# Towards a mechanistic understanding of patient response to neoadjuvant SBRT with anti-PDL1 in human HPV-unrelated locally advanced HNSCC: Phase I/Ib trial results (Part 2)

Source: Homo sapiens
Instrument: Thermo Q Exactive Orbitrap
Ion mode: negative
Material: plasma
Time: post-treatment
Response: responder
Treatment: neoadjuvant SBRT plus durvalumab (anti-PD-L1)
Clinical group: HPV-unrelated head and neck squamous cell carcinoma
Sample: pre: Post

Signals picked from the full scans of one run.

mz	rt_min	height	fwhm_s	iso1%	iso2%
526.917	0.74	7.4e4	5	-	-
616.929	0.74	6.4e4	3	-	-
444.915	0.74	6.2e4	4	-	-
594.905	0.74	6.0e4	4	-	-
362.911	0.74	5.8e4	4	-	-
580.890	0.74	5.4e4	4	-	-
374.906	0.74	5.4e4	3	-	-
728.922	0.74	4.9e4	4	-	-
472.883	0.74	4.4e4	3	-	-
456.910	0.74	4.2e4	4	-	-
648.877	0.74	4.0e4	3	-	-
308.940	0.74	3.9e4	4	-	-
602.913	0.74	3.9e4	3	-	-
307.985	0.74	2.9e4	4	-	-
554.887	0.74	2.6e4	4	-	-
416.883	0.74	2.5e4	3	-	-
622.875	0.74	2.5e4	3	-	-
336.930	0.74	2.4e4	6	-	-
458.868	0.74	2.3e4	3	-	-
349.060	0.74	2.1e4	4	-	-
384.935	0.75	1.9e5	3	-	-
466.938	0.75	1.8e5	4	-	-
564.916	0.75	1.3e5	4	-	-
452.923	0.75	9.3e4	3	-	-
550.900	0.75	8.9e4	3	-	-
534.926	0.75	7.8e4	3	-	-
498.886	0.75	4.9e4	3	-	-
404.896	0.75	4.8e4	4	-	-
618.887	0.75	4.5e4	3	-	-
430.899	0.75	4.3e4	4	-	-
700.892	0.75	4.2e4	3	-	-
536.884	0.75	4.0e4	3	-	-
322.893	0.75	3.8e4	4	-	-
484.871	0.75	3.2e4	3	-	-
686.877	0.75	2.9e4	1	-	-
342.000	0.75	2.8e4	5	-	-
306.919	0.75	1.5e5	5	-	-
400.909	0.75	1.0e5	4	-	-
196.946	0.75	7.7e4	6	-	-
468.897	0.75	6.7e4	3	-	-
566.874	0.75	3.9e4	3	-	-
308.916	0.75	3.9e4	5	-	-
130.956	0.75	3.9e4	7	-	-
254.906	0.75	3.5e4	6	-	-
348.896	0.75	3.3e4	4	-	-
520.910	0.75	3.3e4	3	-	-
634.861	0.75	3.2e4	1	-	-
294.924	0.75	3.2e4	5	-	-
602.891	0.75	2.7e4	2	-	-
376.902	0.75	2.6e4	2	-	-
396.972	0.75	2.5e4	2	-	-
466.974	0.75	2.5e4	2	-	-
616.907	0.75	2.1e4	2	-	-
390.881	0.75	1.8e4	3	-	-
724.853	0.75	1.8e4	2	-	-
586.919	0.76	3.0e4	2	-	-
532.946	0.76	2.7e4	2	-	-
548.920	0.76	2.6e4	2	-	-
201.025	0.76	2.6e4	43	-	-
414.961	0.77	2.7e4	3	-	-
316.984	0.77	1.5e5	3	-	-
370.956	0.77	9.9e4	3	-	-
248.997	0.77	9.4e4	3	-	-
331.000	0.77	8.2e4	3	-	-
436.928	0.77	7.7e4	3	-	-
384.972	0.77	7.2e4	3	-	-
332.958	0.77	6.8e4	3	-	-
382.956	0.77	5.4e4	4	-	-
504.915	0.77	5.2e4	3	-	-
400.945	0.77	4.9e4	3	-	-
450.944	0.77	4.7e4	3	-	-
424.928	0.77	4.7e4	2	-	-
506.874	0.77	4.5e4	3	-	-
574.861	0.77	4.2e4	3	-	-
263.012	0.77	4.1e4	4	-	-
438.944	0.77	3.8e4	3	-	-
588.877	0.77	3.8e4	2	-	-
454.918	0.77	3.7e4	3	-	-
466.917	0.77	3.6e4	2	-	-
518.931	0.77	3.6e4	3	-	-
346.974	0.77	3.5e4	3	-	-
398.931	0.77	3.4e4	3	-	-
534.904	0.77	3.3e4	3	-	-
322.914	0.77	3.2e4	5	-	-
536.863	0.77	3.0e4	2	-	-
264.971	0.77	3.0e4	3	-	-
452.959	0.77	2.9e4	3	-	-
468.932	0.77	2.8e4	2	-	-
572.903	0.77	2.6e4	2	-	-
414.901	0.77	1.7e4	2	-	-
284.916	0.77	1.1e4	4	-	-
234.981	0.78	1.7e5	3	-	-
113.021	0.78	1.2e5	4	-	-
181.009	0.78	1.1e5	3	-	-
304.927	0.78	1.1e5	3	-	-
368.940	0.78	1.0e5	3	-	-
356.941	0.78	9.5e4	2	-	-
187.097	0.78	8.6e4	2	-	-
318.943	0.78	8.4e4	3	-	-
438.886	0.78	7.4e4	3	-	-
422.912	0.78	7.3e4	3	-	-
386.930	0.78	7.0e4	3	-	-
278.924	0.78	6.5e4	3	-	-
372.914	0.78	6.4e4	3	-	-
452.902	0.78	5.5e4	3	-	-
490.900	0.78	5.0e4	2	-	-
142.995	0.78	4.9e4	4	-	-
520.889	0.78	4.7e4	3	-	-
250.955	0.78	4.5e4	3	-	-
314.969	0.78	4.3e4	3	-	-
210.936	0.78	4.2e4	3	-	-
462.905	0.78	3.9e4	2	-	-
292.940	0.78	3.6e4	3	-	-
440.902	0.78	3.5e4	2	-	-
546.866	0.78	3.3e4	2	-	-
522.847	0.78	2.8e4	2	-	-
280.921	0.78	2.5e4	3	-	-
388.889	0.78	2.5e4	2	-	-
294.898	0.78	2.4e4	2	-	-
346.911	0.78	2.4e4	2	-	-
530.892	0.78	2.4e4	2	-	-
496.845	0.78	2.3e4	2	-	-
468.876	0.78	2.3e4	2	-	-
189.016	0.78	2.2e4	2	-	-
334.917	0.78	1.9e4	2	-	-
360.928	0.78	1.9e4	2	-	-
338.888	0.78	1.6e4	2	-	-
146.045	0.78	1.5e4	12	-	-
196.983	0.78	1.3e4	2	-	-
302.911	0.79	1.8e5	3	-	-
300.953	0.79	1.4e5	3	-	-
326.930	0.79	1.3e5	2	-	-
370.899	0.79	1.2e5	2	-	-
276.908	0.79	8.2e4	3	-	-
236.939	0.79	7.6e4	3	-	-
316.927	0.79	7.5e4	3	-	-
410.891	0.79	7.0e4	2	-	-
394.917	0.79	6.8e4	3	-	-
384.915	0.79	6.5e4	3	-	-
344.896	0.79	5.2e4	3	-	-
318.885	0.79	4.9e4	3	-	-
292.882	0.79	4.7e4	3	-	-
478.879	0.79	4.7e4	2	-	-
340.945	0.79	4.5e4	3	-	-
544.850	0.79	4.4e4	2	-	-
246.981	0.79	4.0e4	5	-	-
408.933	0.79	3.9e4	3	-	-
476.863	0.79	3.8e4	2	-	-
386.873	0.79	3.8e4	3	-	-
360.870	0.79	3.5e4	2	-	-
270.900	0.79	3.3e4	5	-	-
454.860	0.79	3.3e4	3	-	-
428.857	0.79	3.3e4	2	-	-
356.920	0.79	3.3e4	2	-	-
424.907	0.79	3.1e4	3	-	-
412.883	0.79	3.0e4	2	-	-
182.967	0.79	2.9e4	6	-	-
528.877	0.79	2.9e4	2	-	-
426.865	0.79	2.8e4	2	-	-
278.905	0.79	2.6e4	4	-	-
232.944	0.79	2.6e4	5	-	-
476.920	0.79	2.6e4	2	-	-
330.943	0.79	2.4e4	3	-	-
320.901	0.79	2.3e4	2	-	-
346.892	0.79	2.3e4	2	-	-
460.889	0.79	2.2e4	2	-	-
468.851	0.79	2.1e4	2	-	-
332.901	0.79	2.0e4	2	-	-
358.912	0.79	1.9e4	3	-	-
226.910	0.79	1.5e4	2	-	-
280.989	0.79	1.2e4	6	-	-
274.917	0.79	1.3e5	3	-	-
128.979	0.79	1.1e5	3	-	-
248.939	0.79	8.8e4	4	-	-
324.914	0.79	8.5e4	3	-	-
342.904	0.79	8.3e4	3	-	-
340.888	0.79	7.9e4	3	-	-
272.958	0.79	7.3e4	4	-	-
248.913	0.79	6.7e4	3	-	-
250.898	0.79	5.5e4	3	-	-
392.902	0.79	4.6e4	3	-	-
264.888	0.79	4.4e4	3	-	-
408.876	0.79	4.3e4	3	-	-
210.918	0.79	4.1e4	4	-	-
290.890	0.79	3.8e4	3	-	-
364.907	0.79	3.3e4	2	-	-
380.881	0.79	3.3e4	2	-	-
316.901	0.79	3.2e4	2	-	-
290.924	0.79	2.7e4	3	-	-
332.875	0.79	2.6e4	2	-	-
358.878	0.79	2.5e4	2	-	-
226.892	0.79	2.4e4	3	-	-
448.868	0.79	2.3e4	2	-	-
356.862	0.79	2.3e4	3	-	-
146.982	0.79	2.1e4	3	-	-
424.850	0.79	2.0e4	2	-	-
236.922	0.79	2.0e4	3	-	-
406.917	0.79	1.8e4	2	-	-
432.894	0.79	1.8e4	2	-	-
262.955	0.79	1.6e4	5	-	-
430.875	0.79	1.6e4	3	-	-
306.898	0.79	1.6e4	3	-	-
208.921	0.80	1.4e5	4	-	-
92.927	0.80	1.3e5	7	-	-
256.927	0.80	1.3e5	4	-	-
94.924	0.80	8.2e4	7	-	-
296.919	0.80	7.1e4	3	-	-
150.961	0.80	7.0e4	8	-	-
168.951	0.80	6.8e4	5	-	-
230.947	0.80	6.7e4	4	-	-
312.893	0.80	6.2e4	3	-	-
224.895	0.80	6.0e4	4	-	-
142.948	0.80	5.1e4	5	-	-
162.967	0.80	4.7e4	27	-	-
71.012	0.80	4.4e4	59	-	-
288.932	0.80	4.0e4	3	-	-
114.979	0.80	3.8e4	8	-	-
186.938	0.80	3.6e4	7	-	-
222.902	0.80	3.1e4	5	-	-
144.953	0.80	2.8e4	5	-	-
330.859	0.80	2.6e4	3	-	-
314.885	0.80	2.5e4	3	-	-
115.000	0.80	2.4e4	9	-	-
338.930	0.80	2.4e4	3	-	-
200.889	0.80	2.3e4	6	-	-
88.976	0.80	2.1e4	3	-	-
250.910	0.80	2.1e4	3	-	-
120.948	0.80	2.0e4	3	-	-
328.867	0.80	1.6e4	3	-	-
240.882	0.80	1.5e4	5	-	-
144.945	0.80	1.5e4	5	-	-
180.925	0.81	1.5e5	7	-	-
272.901	0.81	1.1e5	4	-	-
118.950	0.81	6.1e4	8	-	-
144.974	0.81	5.4e4	4	-	-
166.935	0.81	5.0e4	9	-	-
198.892	0.81	3.4e4	7	-	-
362.892	0.81	2.8e4	2	-	-
378.865	0.81	2.6e4	3	-	-
176.975	0.81	2.4e4	3	-	-
262.929	0.81	2.3e4	5	-	-
238.884	0.81	2.2e4	5	-	-
160.948	0.81	2.1e4	5	-	-
226.931	0.81	2.0e4	5	-	-
354.904	0.81	1.9e4	4	-	-
238.910	0.81	1.7e4	6	-	-
254.859	0.81	1.5e4	5	-	-
176.043	0.81	1.4e4	7	-	-
418.857	0.81	1.4e4	2	-	-
184.949	0.81	1.1e4	9	-	-
408.829	0.81	1.1e4	3	-	-
328.901	0.81	1.0e4	3	-	-
228.931	0.82	1.8e5	5	-	-
204.970	0.82	1.2e5	5	-	-
310.878	0.82	7.6e4	5	-	-
262.872	0.82	6.2e4	5	-	-
294.904	0.82	5.8e4	4	-	-
182.922	0.82	5.3e4	7	-	-
246.898	0.82	5.2e4	5	-	-
220.944	0.82	5.2e4	7	-	-
268.925	0.82	5.0e4	4	-	-
350.870	0.82	4.7e4	4	-	-
220.918	0.82	4.5e4	5	-	-
302.864	0.82	4.4e4	5	-	-
334.896	0.82	4.4e4	4	-	-
222.936	0.82	3.8e4	6	-	-
270.942	0.82	3.8e4	5	-	-
288.875	0.82	3.6e4	5	-	-
286.916	0.82	3.5e4	5	-	-
416.842	0.82	3.4e4	4	-	-
326.851	0.82	3.3e4	4	-	-
368.836	0.82	2.6e4	4	-	-
400.868	0.82	2.5e4	3	-	-
264.869	0.82	2.5e4	5	-	-
198.897	0.82	2.4e4	7	-	-
352.862	0.82	2.2e4	4	-	-
222.915	0.82	2.2e4	5	-	-
310.935	0.82	2.2e4	4	-	-
326.909	0.82	2.1e4	5	-	-
366.844	0.82	2.0e4	4	-	-
248.895	0.82	2.0e4	4	-	-
244.963	0.82	2.0e4	4	-	-
278.846	0.82	1.8e4	6	-	-
167.043	0.82	1.7e4	6	-	-
318.838	0.82	1.6e4	5	-	-
214.866	0.82	1.6e4	6	-	-
432.816	0.82	1.6e4	4	-	-
284.899	0.82	1.4e4	3	-	-
384.810	0.82	1.4e4	2	-	-
236.892	0.82	1.3e4	6	-	-
392.881	0.82	1.2e4	3	-	-
288.888	0.82	1.2e4	4	-	-
242.905	0.82	1.1e4	3	-	-
224.934	0.82	1.1e4	4	-	-
240.947	0.82	1.1e4	5	-	-
302.890	0.82	1.1e4	3	-	-
376.907	0.82	1.1e4	3	-	-
280.843	0.82	1.0e4	3	-	-
280.882	0.82	9.6e3	3	-	-
440.860	0.82	7.1e3	2	-	-
244.906	0.83	1.4e5	5	-	-
178.933	0.83	1.4e5	6	-	-
196.899	0.83	7.0e4	7	-	-
220.887	0.83	4.8e4	9	-	-
260.880	0.83	3.4e4	6	-	-
168.972	0.83	2.7e4	10	-	-
200.954	0.83	2.3e4	7	-	-
156.964	0.83	1.7e4	8	-	-
202.952	0.83	1.5e4	4	-	-
143.914	0.83	1.4e4	9	-	-
176.983	0.83	1.4e4	13	-	-
288.896	0.83	1.2e4	6	-	-
216.902	0.83	1.1e4	6	-	-
202.912	0.83	9.2e3	5	-	-
188.938	0.84	1.5e5	6	-	-
204.913	0.84	1.2e5	7	-	-
76.957	0.84	3.0e4	10	-	-
224.915	0.84	2.1e4	6	-	-
134.924	0.84	1.7e4	9	-	-
138.998	0.84	1.4e4	6	-	-
216.863	0.84	1.3e4	7	-	-
212.873	0.84	1.1e4	6	-	-
264.908	0.84	9.7e3	4	-	-
206.911	0.84	8.8e3	4	-	-
122.966	0.84	8.0e4	8	-	-
74.960	0.84	7.7e4	11	-	-
166.956	0.84	5.0e4	8	-	-
182.930	0.84	3.8e4	8	-	-
158.943	0.84	3.2e4	9	-	-
164.977	0.84	2.9e4	9	-	-
180.951	0.84	2.8e4	9	-	-
216.928	0.84	1.2e4	7	-	-
222.885	0.84	8.2e3	6	-	-
100.984	0.85	1.6e5	10	-	-
100.963	0.85	7.3e4	11	-	-
154.927	0.85	3.9e4	11	-	-
148.043	0.85	3.8e4	3	-	-
182.988	0.85	2.6e4	9	-	-
213.001	0.85	1.9e4	12	-	-
136.961	0.85	1.6e4	9	-	-
184.967	0.85	1.5e4	9	-	-
111.007	0.85	1.4e4	56	-	-
72.968	0.85	1.1e4	8	-	-
176.909	0.85	1.0e4	9	-	-
99.990	0.87	4.7e4	12	-	-
66.008	0.87	4.3e4	44	-	-
135.030	0.88	1.2e5	2	-	-
202.048	0.88	7.4e4	2	-	-
248.054	0.88	7.2e4	2	-	-
243.062	0.88	5.4e4	2	-	-
151.025	0.88	3.1e4	2	-	-
238.025	0.88	2.1e4	2	-	-
188.045	0.88	2.1e4	2	-	-
150.888	0.88	1.9e4	55	-	-
100.021	0.88	1.8e4	3	-	-
118.898	0.88	1.5e4	25	-	-
105.018	0.88	1.5e4	30	-	-
156.924	0.88	1.4e4	9	-	-
218.022	0.88	1.3e4	2	-	-
156.907	0.88	1.3e4	9	-	-
118.941	0.88	1.3e4	11	-	-
74.992	0.88	1.0e4	15	-	-
96.987	0.88	8.6e3	6	-	-
366.985	0.88	8.5e3	9	-	-
174.917	0.88	8.3e3	6	-	-
349.005	0.88	8.2e3	5	-	-
194.876	0.88	7.1e3	8	-	-
180.957	0.88	7.1e3	6	-	-
253.809	0.89	1.1e5	55	-	-
162.892	0.89	8.8e4	57	-	-
170.079	0.89	6.1e4	2	-	-
116.958	0.89	5.9e4	10	-	-
156.894	0.89	4.8e4	58	-	-
161.893	0.89	3.7e4	53	-	-
164.894	0.89	3.4e4	53	-	-
158.892	0.89	3.2e4	49	-	-
238.067	0.89	2.9e4	3	-	-
138.940	0.89	2.8e4	9	-	-
214.048	0.89	2.4e4	3	-	-
383.987	0.89	2.3e4	9	-	-
212.090	0.89	2.1e4	2	-	-
214.069	0.89	1.4e4	2	-	-
138.909	0.89	1.4e4	11	-	-
117.003	0.89	1.3e4	21	-	-
140.932	0.89	1.2e4	9	-	-
159.014	0.89	1.1e4	23	-	-
98.954	0.90	1.2e4	44	-	-
118.931	0.90	8.2e3	8	-	-
173.056	0.90	7.6e3	21	-	-
94.971	0.90	6.4e3	5	-	-
159.893	0.91	5.6e4	57	-	-
137.891	0.91	3.0e4	24	-	-
156.920	0.91	2.1e4	17	-	-
354.993	0.91	6.6e3	17	-	-
136.898	0.91	6.3e3	11	-	-
161.099	0.92	6.9e3	6	-	-
226.830	0.93	3.7e4	16	-	-
188.905	0.93	2.4e4	12	-	-
194.905	0.93	2.1e4	49	-	-
132.899	0.94	4.1e4	24	-	-
